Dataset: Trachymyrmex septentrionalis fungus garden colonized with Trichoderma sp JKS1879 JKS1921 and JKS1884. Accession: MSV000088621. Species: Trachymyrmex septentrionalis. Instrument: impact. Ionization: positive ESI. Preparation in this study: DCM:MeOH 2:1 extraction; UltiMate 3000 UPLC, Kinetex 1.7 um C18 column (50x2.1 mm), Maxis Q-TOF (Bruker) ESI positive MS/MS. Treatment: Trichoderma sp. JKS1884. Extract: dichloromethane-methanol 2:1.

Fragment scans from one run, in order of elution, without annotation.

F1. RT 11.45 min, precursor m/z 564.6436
281.2921 = 25
282.2370 = 6
282.2799 = 179
283.2845 = 28
284.2912 = 7
284.3297 = 10
299.3021 = 33
300.3070 = 12
309.3239 = 26
310.3088 = 157
311.3123 = 29
312.3625 = 11
327.3374 = 27
328.3478 = 10
561.4175 = 5
562.6275 = 16
564.6427 = 1000

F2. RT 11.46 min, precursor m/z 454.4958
189.0865 = 44
197.0871 = 48
200.2438 = 44
282.3194 = 95
284.3315 = 187
300.3263 = 173
311.3514 = 44
324.3789 = 48
338.3791 = 108
339.3924 = 79
340.3968 = 76
356.3887 = 78
363.1535 = 45
366.4006 = 78
394.4371 = 44
452.5210 = 1000

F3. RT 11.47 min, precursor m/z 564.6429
281.2941 = 28
282.2789 = 126
283.2805 = 32
284.3314 = 9
299.3036 = 28
300.3128 = 5
309.3231 = 21
310.3107 = 115
311.3136 = 26
312.3594 = 13
327.3384 = 18
328.3464 = 9
340.3868 = 6
562.6230 = 11
564.6423 = 1000

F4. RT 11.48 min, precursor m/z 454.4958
110.0986 = 64
114.1298 = 54
165.0209 = 52
191.1082 = 56
200.2422 = 113
229.0692 = 65
256.2489 = 57
268.2982 = 117
282.3124 = 236
284.3321 = 313
300.3228 = 477
307.1681 = 75
326.3362 = 58
336.3546 = 70
338.3677 = 200
339.3805 = 222
340.3895 = 207
352.3977 = 71
355.4161 = 54
356.3824 = 140
452.4755 = 159
452.5160 = 1000

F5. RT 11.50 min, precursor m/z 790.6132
125.0850 = 24
184.0755 = 342
185.0793 = 67
186.0860 = 33
243.0369 = 20
420.2696 = 176
421.2594 = 37
441.2323 = 36
543.3973 = 23
722.6284 = 1000
723.5624 = 26
723.6309 = 508
724.6290 = 143
725.6365 = 29
786.6206 = 28
788.5131 = 39
788.6146 = 41

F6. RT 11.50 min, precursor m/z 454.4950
133.9815 = 41
212.2277 = 58
254.2912 = 53
255.2722 = 46
268.3008 = 87
282.3156 = 221
283.3229 = 62
284.3320 = 347
285.3413 = 96
300.3280 = 326
301.3290 = 75
310.3087 = 39
310.3598 = 40
324.3489 = 41
338.3771 = 327
339.3322 = 38
339.3793 = 138
352.3934 = 58
364.1898 = 44
401.0985 = 57
452.5175 = 1000

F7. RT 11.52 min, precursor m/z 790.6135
120.9901 = 35
184.0767 = 369
185.0762 = 62
195.0016 = 21
216.2386 = 25
239.1043 = 22
420.2671 = 206
487.3114 = 25
722.5198 = 32
722.6261 = 1000
723.6309 = 488
724.6376 = 98
725.6434 = 22
787.6734 = 24
788.4584 = 26
788.5128 = 71

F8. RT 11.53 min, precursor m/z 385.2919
118.1312 = 44
123.0446 = 49
153.1529 = 46
188.2050 = 72
215.1346 = 55
274.2862 = 44
281.3018 = 48
324.2357 = 44
338.3491 = 45
382.4336 = 81
383.3100 = 43
383.4283 = 106
383.4474 = 117
385.2908 = 1000

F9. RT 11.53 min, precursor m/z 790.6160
120.9917 = 26
146.0187 = 33
176.0350 = 24
179.1415 = 26
184.0750 = 296
185.0812 = 67
186.0757 = 40
340.2771 = 24
341.2796 = 27
398.2784 = 26
402.2655 = 30
420.2692 = 248
421.2724 = 90
441.2336 = 31
722.6273 = 1000
723.4214 = 23
723.5469 = 25
723.6349 = 420
724.6308 = 100
725.6302 = 22
787.6127 = 30
788.5214 = 47

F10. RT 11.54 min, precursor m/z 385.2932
113.1309 = 56
135.1186 = 44
153.0529 = 43
212.2357 = 80
255.2788 = 46
272.2997 = 46
284.3365 = 59
287.1394 = 56
382.4375 = 201
383.2759 = 44
383.3531 = 49
383.4054 = 60
383.4354 = 220
385.2929 = 1000

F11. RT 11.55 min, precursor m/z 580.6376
95.0868 = 109
268.3002 = 93
269.3018 = 46
282.3017 = 56
283.2812 = 57
284.3355 = 59
285.3166 = 52
295.2966 = 68
296.3326 = 246
297.3345 = 47
300.3253 = 381
301.3385 = 74
323.3310 = 63
324.3547 = 127
328.3512 = 54
340.3901 = 77
352.3931 = 128
562.6258 = 84
563.6284 = 107
578.5685 = 68
578.6342 = 1000
580.6358 = 967

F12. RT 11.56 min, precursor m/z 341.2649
97.1083 = 72
111.0894 = 65
150.1360 = 50
173.0771 = 68
178.0999 = 66
205.0179 = 62
251.1623 = 60
297.1752 = 50
339.2908 = 81
341.2646 = 1000

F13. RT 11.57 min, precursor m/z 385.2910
151.0726 = 37
158.1167 = 39
165.1028 = 45
167.0947 = 39
217.1054 = 146
230.2445 = 37
272.2876 = 68
282.3193 = 36
296.3294 = 36
312.3317 = 50
314.3407 = 57
340.2976 = 37
366.3798 = 38
382.4355 = 162
383.2740 = 59
383.3187 = 72
383.4491 = 211
385.2920 = 1000

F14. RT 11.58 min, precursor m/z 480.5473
200.2330 = 12
228.2656 = 39
239.2373 = 15
256.2555 = 11
256.2964 = 25
282.3163 = 63
283.3152 = 12
284.3365 = 17
285.3255 = 14
300.3280 = 24
312.3638 = 24
323.3334 = 24
328.3535 = 27
336.3598 = 12
338.3752 = 40
339.3775 = 15
340.3893 = 15
356.3860 = 195
357.3897 = 66
370.3655 = 12
478.5234 = 17
480.5481 = 1000

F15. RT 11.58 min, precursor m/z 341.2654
112.0789 = 51
195.9979 = 50
339.2216 = 46
341.2631 = 1000

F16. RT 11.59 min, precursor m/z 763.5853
120.9689 = 236
164.0139 = 262
167.0612 = 115
184.0736 = 1000
185.0804 = 135
195.0990 = 124
207.1015 = 898
221.1153 = 321
239.0931 = 112
299.0623 = 163
301.0591 = 245
333.2061 = 327
360.0235 = 115
603.4758 = 587
603.5283 = 281
604.4777 = 226
617.4943 = 298
618.4884 = 117
625.5195 = 125
723.4755 = 113
729.5817 = 178
763.5851 = 268

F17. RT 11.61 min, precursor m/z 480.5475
135.9734 = 13
228.2318 = 13
228.2691 = 13
256.2993 = 15
282.3071 = 22
284.3365 = 36
297.3567 = 12
300.3295 = 52
323.3350 = 12
324.3279 = 13
328.3601 = 36
329.3523 = 13
338.3864 = 30
339.3799 = 12
352.3805 = 12
356.3880 = 192
357.3993 = 57
426.4917 = 11
475.9745 = 13
478.2865 = 13
478.5317 = 26
480.5467 = 1000

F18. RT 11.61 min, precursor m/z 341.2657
199.0886 = 55
211.0956 = 67
254.2885 = 62
267.1643 = 74
339.1261 = 56
341.2637 = 1000

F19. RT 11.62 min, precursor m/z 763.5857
120.9721 = 60
164.0108 = 396
167.9844 = 52
184.0742 = 1000
185.0760 = 102
193.0871 = 71
195.0969 = 87
205.1218 = 72
207.1008 = 431
211.0969 = 60
221.1144 = 145
299.0696 = 52
333.2046 = 128
441.2321 = 115
603.4900 = 203
603.5329 = 205
604.4719 = 113
625.5148 = 140
626.5187 = 132
723.4890 = 97
761.6071 = 51
763.5844 = 178

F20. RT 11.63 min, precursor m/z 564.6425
256.3019 = 5
282.2780 = 19
284.3320 = 16
310.3101 = 17
312.3619 = 14
328.3561 = 11
340.3915 = 6
561.4009 = 5
562.6259 = 17
564.6425 = 1000

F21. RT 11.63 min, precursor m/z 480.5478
124.0926 = 12
126.0714 = 12
184.2029 = 13
200.2039 = 13
224.1066 = 19
240.2692 = 12
253.2661 = 12
269.1121 = 12
282.3156 = 23
284.3358 = 13
300.3221 = 15
301.3359 = 19
323.3346 = 24
328.3522 = 39
338.3770 = 55
340.3914 = 15
352.3558 = 27
356.3866 = 255
357.3925 = 54
426.4734 = 12
478.5377 = 23
480.5477 = 1000

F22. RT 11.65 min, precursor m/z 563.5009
282.2779 = 11
310.3093 = 8
312.3661 = 8
561.4054 = 7
563.5003 = 1000

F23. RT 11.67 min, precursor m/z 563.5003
282.2763 = 10
284.3289 = 7
310.3069 = 9
312.3596 = 7
561.4031 = 11
563.5003 = 1000

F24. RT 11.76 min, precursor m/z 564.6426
282.2793 = 8
284.3311 = 18
310.3073 = 11
312.3605 = 8
328.3554 = 6
561.3917 = 7
562.6276 = 15
564.6419 = 1000

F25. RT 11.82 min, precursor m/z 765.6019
101.0756 = 125
109.1077 = 100
120.9716 = 332
145.1051 = 99
151.1503 = 133
164.0107 = 1000
177.1285 = 121
184.0729 = 275
185.0804 = 108
191.0687 = 134
207.0980 = 189
234.1257 = 129
337.2318 = 169
339.3226 = 246
451.3507 = 570
452.3605 = 211
603.5291 = 328
604.5399 = 176
625.5175 = 301
626.5323 = 132
635.4630 = 289
723.4991 = 154

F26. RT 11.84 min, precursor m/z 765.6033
101.0751 = 167
120.9701 = 375
164.0123 = 827
184.0764 = 192
207.0982 = 465
317.2818 = 161
337.2333 = 245
339.3192 = 261
340.3254 = 182
393.3506 = 119
411.3595 = 158
451.3521 = 681
452.3552 = 250
467.3671 = 134
507.3740 = 125
603.5298 = 250
604.5431 = 122
625.5236 = 306
626.5172 = 127
635.4673 = 1000
636.4764 = 237
723.4928 = 216

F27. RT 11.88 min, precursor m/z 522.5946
195.0103 = 15
195.0978 = 15
211.0743 = 14
213.2397 = 14
239.2312 = 32
267.2639 = 19
268.3058 = 97
269.3005 = 15
270.3142 = 67
284.3102 = 17
284.3362 = 35
286.3162 = 18
296.3366 = 107
298.3025 = 34
300.3235 = 26
325.3117 = 16
356.3683 = 13
478.0344 = 15
506.5727 = 28
519.3600 = 15
520.5793 = 42
522.5933 = 1000

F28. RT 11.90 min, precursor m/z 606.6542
203.1622 = 16
267.2731 = 39
268.2659 = 28
282.3157 = 20
284.3289 = 29
295.2997 = 20
296.3305 = 81
297.2965 = 12
300.3395 = 15
323.3290 = 75
336.3565 = 13
340.3899 = 21
352.3932 = 34
353.3972 = 36
354.3766 = 12
356.3909 = 20
370.3721 = 32
590.6234 = 18
590.6572 = 47
591.6463 = 13
604.6642 = 47
606.6550 = 1000

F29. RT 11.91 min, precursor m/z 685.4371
116.0867 = 63
123.0862 = 56
229.0810 = 109
249.1889 = 67
253.2160 = 57
276.1867 = 71
552.3577 = 55
611.4501 = 56
682.4213 = 67
685.4435 = 1000

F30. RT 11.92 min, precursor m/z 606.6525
109.1065 = 16
234.1287 = 15
267.2673 = 65
268.2717 = 15
282.2738 = 18
284.2999 = 17
284.3310 = 43
296.3318 = 76
297.3298 = 21
300.3285 = 19
323.3298 = 51
324.3347 = 17
325.3412 = 19
338.3679 = 13
340.3649 = 14
340.3977 = 23
352.3930 = 103
590.6519 = 19
603.4276 = 13
604.6333 = 23
604.6677 = 26
606.6530 = 1000

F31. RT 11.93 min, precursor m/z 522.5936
95.0896 = 30
114.1012 = 18
224.0632 = 17
239.2333 = 16
246.2208 = 22
256.3114 = 16
258.1093 = 21
267.2623 = 31
268.3048 = 98
270.3162 = 37
271.3197 = 21
284.3401 = 31
289.2145 = 16
296.3302 = 123
300.3336 = 16
354.3688 = 15
463.2259 = 16
506.5719 = 23
507.5561 = 23
520.2642 = 23
520.5800 = 99
522.5950 = 1000

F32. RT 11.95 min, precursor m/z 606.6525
123.1147 = 13
267.2690 = 44
268.2689 = 15
282.3075 = 18
284.2902 = 17
284.3264 = 22
296.3311 = 53
297.3457 = 21
310.3510 = 15
323.3261 = 67
324.3266 = 19
328.3611 = 15
340.4106 = 15
352.3543 = 37
352.3956 = 45
354.3776 = 20
357.4082 = 15
590.6486 = 39
603.4590 = 14
604.6472 = 26
604.6874 = 56
606.6529 = 1000

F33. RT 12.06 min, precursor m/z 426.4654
100.1166 = 32
198.2214 = 22
240.2699 = 29
254.2831 = 63
268.2976 = 24
272.2941 = 1000
273.2993 = 159
282.3108 = 48
300.3253 = 198
301.3279 = 51
324.3571 = 22
338.3772 = 852
339.3814 = 213
340.3884 = 97
341.3972 = 25
356.3883 = 422
357.3875 = 113
358.3891 = 30
382.4388 = 23
424.4874 = 383
426.4615 = 192

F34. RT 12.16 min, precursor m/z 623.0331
245.9345 = 52
269.9358 = 70
291.9409 = 65
331.9553 = 66
351.9597 = 117
353.9613 = 58
373.9624 = 53
393.9688 = 193
413.9782 = 161
415.9717 = 142
455.9848 = 190
457.9838 = 50
475.9946 = 173
477.9894 = 380
478.9850 = 57
494.0023 = 55
540.0068 = 955
541.0086 = 138
558.0146 = 338
620.7089 = 138
621.4217 = 47
623.0343 = 1000

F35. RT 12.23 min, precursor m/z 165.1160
107.0657 = 202
108.0631 = 131
108.0860 = 98
111.0936 = 47
122.0865 = 53
123.0937 = 129
124.0912 = 1000
125.0861 = 328
126.0958 = 47
131.0658 = 53
134.0859 = 98
136.1144 = 56
137.1087 = 45
146.0851 = 70
147.0699 = 51
147.0914 = 71
148.0895 = 323
149.0875 = 173
151.1191 = 44
163.0951 = 194
163.1270 = 48

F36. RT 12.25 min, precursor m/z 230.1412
107.0644 = 214
108.0642 = 18
124.0906 = 443
125.0942 = 105
126.0823 = 19
131.0658 = 60
147.0855 = 21
148.0903 = 762
149.0806 = 228
150.0750 = 26
150.0902 = 45
157.0651 = 25
171.0735 = 21
172.0886 = 101
173.0916 = 38
189.1143 = 340
190.1132 = 90
191.1034 = 19
213.1180 = 31
214.1303 = 26
228.1225 = 29
230.1409 = 1000

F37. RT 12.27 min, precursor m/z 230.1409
107.0656 = 251
109.0832 = 13
121.0828 = 21
124.0906 = 280
125.0872 = 19
131.0648 = 52
132.0811 = 12
148.0903 = 336
149.0850 = 239
150.0792 = 20
172.0880 = 74
173.0872 = 30
174.0969 = 11
188.1143 = 11
189.1165 = 180
190.1000 = 24
190.1228 = 37
201.1018 = 11
213.1139 = 13
228.0788 = 12
228.1469 = 12
230.1414 = 1000

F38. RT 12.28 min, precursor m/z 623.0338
289.9413 = 102
290.9240 = 39
311.9479 = 44
329.9537 = 49
331.9535 = 152
351.9587 = 107
353.9521 = 54
391.9777 = 37
393.9691 = 198
395.9664 = 48
413.9745 = 141
415.9680 = 169
455.9868 = 255
457.9850 = 76
475.9919 = 253
477.9882 = 421
478.9899 = 61
540.0053 = 1000
541.0073 = 97
558.0141 = 280
559.0195 = 48
623.0319 = 853

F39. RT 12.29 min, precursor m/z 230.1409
106.0685 = 11
107.0655 = 278
108.0701 = 36
118.9669 = 10
124.0902 = 362
125.0914 = 16
134.1091 = 12
143.0753 = 12
145.0773 = 9
148.0901 = 263
149.0855 = 261
150.0875 = 10
162.0926 = 13
172.0858 = 64
173.0832 = 26
178.1110 = 10
189.0867 = 16
189.1152 = 174
190.1161 = 37
191.1203 = 10
213.1159 = 26
230.1408 = 1000

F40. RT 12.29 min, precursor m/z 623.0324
287.9463 = 39
289.9416 = 68
331.9561 = 100
351.9589 = 80
353.9499 = 48
373.9649 = 41
393.9700 = 201
395.9625 = 39
413.9755 = 148
415.9709 = 103
455.9884 = 179
456.9854 = 38
457.9832 = 55
475.9921 = 194
477.9886 = 364
478.9947 = 51
540.0055 = 1000
541.0097 = 106
558.0156 = 277
559.0213 = 39
602.0153 = 34
623.0314 = 911

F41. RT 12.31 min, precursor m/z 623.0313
125.9953 = 68
287.9467 = 69
289.9414 = 58
290.9310 = 55
291.9384 = 73
331.9532 = 123
333.9503 = 70
351.9596 = 90
373.9615 = 53
391.9736 = 54
393.9712 = 250
395.9644 = 69
413.9781 = 180
415.9701 = 190
455.9868 = 181
457.9809 = 87
475.9918 = 266
477.9886 = 463
540.0059 = 1000
541.0110 = 182
558.0170 = 323
623.0317 = 926

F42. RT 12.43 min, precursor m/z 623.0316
269.9388 = 47
289.9432 = 60
290.9277 = 44
291.9380 = 40
331.9542 = 106
351.9590 = 83
353.9539 = 46
373.9653 = 39
393.9687 = 215
395.9665 = 41
413.9756 = 146
415.9729 = 148
455.9870 = 193
457.9814 = 67
475.9935 = 229
477.9895 = 402
478.9898 = 47
540.0062 = 996
541.0099 = 139
558.0169 = 340
559.0183 = 37
623.0329 = 1000

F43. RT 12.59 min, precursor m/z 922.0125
178.9770 = 40
210.9177 = 50
253.0663 = 22
266.9165 = 35
282.9354 = 33
288.8895 = 28
319.8612 = 26
352.1870 = 23
400.8801 = 27
442.7076 = 23
508.8241 = 29
512.0843 = 25
602.0256 = 34
622.0259 = 101
662.8438 = 31
677.9771 = 36
705.6005 = 29
705.9585 = 31
723.5108 = 34
789.9914 = 30
863.5187 = 22
922.0089 = 1000

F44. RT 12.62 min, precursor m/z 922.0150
178.9792 = 37
281.8982 = 25
286.8868 = 25
299.1410 = 25
301.1551 = 34
304.1678 = 33
409.8369 = 27
472.1873 = 29
487.7526 = 24
532.0510 = 28
573.4736 = 30
622.0331 = 132
623.0383 = 28
627.6437 = 27
679.6216 = 33
705.9775 = 56
724.0054 = 33
729.9195 = 27
767.2367 = 31
771.6948 = 30
808.3029 = 29
922.0140 = 1000

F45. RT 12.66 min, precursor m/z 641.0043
248.8972 = 90
250.9080 = 105
281.9428 = 86
301.0049 = 94
372.9987 = 110
405.0282 = 97
434.9272 = 91
459.1512 = 93
483.1483 = 109
493.0972 = 159
496.7928 = 90
518.0018 = 85
523.3804 = 112
540.0056 = 130
554.7813 = 143
555.9399 = 93
575.9417 = 129
584.8457 = 93
602.0200 = 1000
603.0028 = 94
603.0364 = 178
622.0333 = 138

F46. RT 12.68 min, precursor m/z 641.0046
160.9975 = 56
250.9332 = 76
266.9114 = 144
299.9812 = 62
301.1047 = 52
307.9890 = 52
375.2317 = 48
455.9784 = 47
464.6826 = 56
478.7516 = 66
492.1652 = 48
513.4520 = 75
533.2177 = 59
541.0142 = 56
582.0132 = 176
602.0248 = 1000
602.9995 = 78
603.0598 = 67
622.0318 = 110
623.0328 = 81
637.9556 = 52
641.0087 = 113

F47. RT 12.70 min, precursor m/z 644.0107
95.0926 = 59
204.9277 = 63
232.9222 = 55
242.9556 = 53
309.9544 = 60
336.2834 = 53
428.2695 = 108
440.3479 = 62
455.9916 = 90
491.8944 = 67
493.0954 = 60
501.8171 = 62
518.6806 = 59
519.9983 = 76
541.8983 = 75
562.0107 = 104
567.6601 = 66
582.0161 = 123
602.0176 = 500
604.0163 = 55
622.0349 = 102
644.0081 = 1000

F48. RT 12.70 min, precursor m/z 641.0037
191.0336 = 60
247.0886 = 77
261.0983 = 69
358.0034 = 74
426.8043 = 56
454.7626 = 63
471.1226 = 56
474.7435 = 60
478.8182 = 64
524.7759 = 56
530.9246 = 78
536.1834 = 73
537.0646 = 74
541.0035 = 82
582.0242 = 102
601.9586 = 78
602.0209 = 1000
603.0361 = 212
620.0178 = 80
622.0363 = 151
630.9993 = 64
640.9975 = 290

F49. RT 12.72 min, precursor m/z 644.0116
250.9390 = 68
287.9399 = 87
310.8085 = 70
351.9539 = 70
393.9665 = 77
457.9622 = 65
459.7907 = 67
478.0088 = 80
479.7420 = 56
512.7789 = 95
512.8361 = 79
518.0021 = 93
528.7135 = 75
540.7321 = 74
568.6434 = 62
582.0098 = 105
600.9476 = 57
602.0231 = 780
603.0504 = 88
622.0208 = 151
623.0339 = 98
644.0150 = 1000

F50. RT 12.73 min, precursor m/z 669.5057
264.8833 = 30
325.8487 = 25
361.8231 = 21
417.0625 = 28
466.3404 = 29
477.9830 = 39
540.0042 = 70
543.8465 = 21
554.7301 = 30
582.0114 = 24
584.9007 = 21
602.0261 = 219
621.8926 = 28
622.0276 = 1000
623.0291 = 136
624.0476 = 28
631.0161 = 43
638.9756 = 24
640.9507 = 27
640.9980 = 61
656.9687 = 22

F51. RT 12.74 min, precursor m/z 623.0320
269.9371 = 44
287.9471 = 44
289.9442 = 69
291.9396 = 42
331.9538 = 115
351.9609 = 95
353.9557 = 57
373.9644 = 43
393.9698 = 233
395.9660 = 47
413.9769 = 156
415.9724 = 156
455.9858 = 209
457.9835 = 61
475.9928 = 247
477.9885 = 381
478.9887 = 42
540.0066 = 1000
541.0079 = 116
558.0171 = 362
559.0196 = 43
623.0333 = 917

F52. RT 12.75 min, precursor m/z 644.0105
184.9663 = 72
238.9170 = 79
292.8361 = 70
386.8676 = 63
455.9892 = 82
466.3108 = 76
479.9966 = 83
505.4161 = 75
518.0182 = 140
526.8045 = 66
541.9943 = 98
545.2237 = 82
546.8563 = 66
562.0032 = 95
582.0074 = 75
602.0244 = 635
603.0308 = 217
622.0109 = 141
637.9952 = 106
639.9890 = 74
640.9848 = 74
644.0114 = 1000

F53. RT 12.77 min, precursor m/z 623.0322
287.9475 = 44
289.9437 = 69
290.9284 = 49
291.9388 = 41
329.9597 = 43
331.9546 = 132
333.9489 = 39
351.9600 = 95
353.9530 = 52
373.9639 = 46
393.9698 = 238
395.9626 = 42
413.9771 = 146
415.9724 = 143
455.9872 = 195
457.9819 = 62
475.9925 = 235
477.9888 = 383
540.0058 = 1000
541.0081 = 125
558.0159 = 333
623.0317 = 928

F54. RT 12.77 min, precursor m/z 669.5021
284.9261 = 32
353.2907 = 28
369.0224 = 27
455.9992 = 35
477.9832 = 58
508.8445 = 23
511.7155 = 25
519.9954 = 47
522.6844 = 23
540.0057 = 124
540.5382 = 22
556.7373 = 28
582.0120 = 35
601.9723 = 22
602.0264 = 217
603.0278 = 59
622.0309 = 1000
623.0318 = 117
624.0452 = 34
639.4888 = 34
641.0068 = 81
648.9897 = 26

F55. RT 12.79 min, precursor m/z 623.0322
269.9377 = 39
287.9468 = 48
289.9449 = 75
291.9388 = 43
329.9576 = 37
331.9536 = 119
351.9598 = 95
353.9549 = 46
393.9699 = 223
395.9671 = 49
413.9762 = 156
415.9719 = 149
455.9875 = 212
457.9837 = 70
475.9924 = 234
477.9890 = 404
478.9909 = 56
540.0060 = 1000
541.0093 = 106
558.0159 = 351
559.0182 = 41
623.0325 = 905

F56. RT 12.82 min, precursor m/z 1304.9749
622.0293 = 500
623.0521 = 139
644.0197 = 67
674.7130 = 71
683.9515 = 307
685.9704 = 59
701.9631 = 1000
702.9717 = 210
703.9635 = 449
704.9730 = 78
705.9771 = 88
769.6998 = 58
778.3881 = 70
782.5833 = 69
792.5939 = 66
886.2839 = 70
901.3036 = 64
928.7099 = 73
1095.8865 = 69
1181.8857 = 73
1257.4707 = 76
1304.9620 = 341

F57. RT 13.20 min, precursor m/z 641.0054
329.9618 = 37
353.8814 = 59
359.2318 = 39
427.1288 = 39
455.9856 = 87
477.9834 = 67
499.8481 = 44
540.0029 = 44
542.0307 = 43
561.9295 = 38
580.2548 = 40
582.0157 = 56
582.9979 = 45
602.0225 = 1000
603.0166 = 95
622.0419 = 50

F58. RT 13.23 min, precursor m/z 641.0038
310.9924 = 56
318.9847 = 77
349.0100 = 60
373.2401 = 48
393.9526 = 55
450.9684 = 48
517.9925 = 68
520.0076 = 59
542.0048 = 50
571.0242 = 45
582.0350 = 78
601.9296 = 71
602.0234 = 1000
603.0217 = 314
640.9972 = 215

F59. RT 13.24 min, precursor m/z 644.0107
316.9442 = 51
332.9361 = 47
354.1402 = 50
395.9656 = 50
422.7967 = 44
435.9499 = 45
460.9915 = 59
494.8554 = 44
518.0016 = 51
522.0058 = 65
536.7817 = 61
537.1978 = 48
539.9990 = 49
558.0222 = 58
582.0030 = 56
583.0135 = 56
601.8535 = 48
602.0174 = 483
603.0374 = 84
617.9946 = 47
619.9832 = 48
644.0087 = 1000

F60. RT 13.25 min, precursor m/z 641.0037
233.0805 = 44
378.9856 = 53
441.0237 = 44
454.1969 = 41
538.0134 = 60
547.1688 = 40
582.0229 = 91
594.8962 = 56
602.0226 = 1000
603.0367 = 208
622.0177 = 74
632.0014 = 44

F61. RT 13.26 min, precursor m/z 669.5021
168.0175 = 34
245.9366 = 42
247.0326 = 26
250.9128 = 41
333.9405 = 31
369.0846 = 31
396.9586 = 29
415.9705 = 35
447.8857 = 29
457.9856 = 26
478.0007 = 57
478.9893 = 41
519.9974 = 52
540.0089 = 134
558.0222 = 33
602.0256 = 105
621.9677 = 72
622.0292 = 1000
623.0294 = 304
624.0289 = 59
657.9827 = 44
659.9911 = 30

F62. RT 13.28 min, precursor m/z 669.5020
333.9507 = 38
349.9604 = 26
405.0216 = 34
477.9767 = 26
540.0124 = 106
541.0071 = 28
582.0222 = 30
583.0143 = 28
602.0134 = 115
603.0246 = 53
622.0303 = 1000
623.0331 = 193
626.3441 = 24
631.6944 = 25

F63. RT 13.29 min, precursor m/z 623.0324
125.9953 = 39
269.9373 = 40
287.9488 = 37
289.9421 = 68
329.9560 = 42
331.9532 = 121
351.9586 = 86
353.9544 = 43
373.9639 = 47
393.9698 = 221
395.9671 = 45
413.9750 = 153
415.9719 = 131
455.9870 = 203
457.9819 = 59
475.9922 = 214
477.9880 = 369
478.9864 = 52
540.0057 = 1000
541.0096 = 119
558.0158 = 351
623.0312 = 903
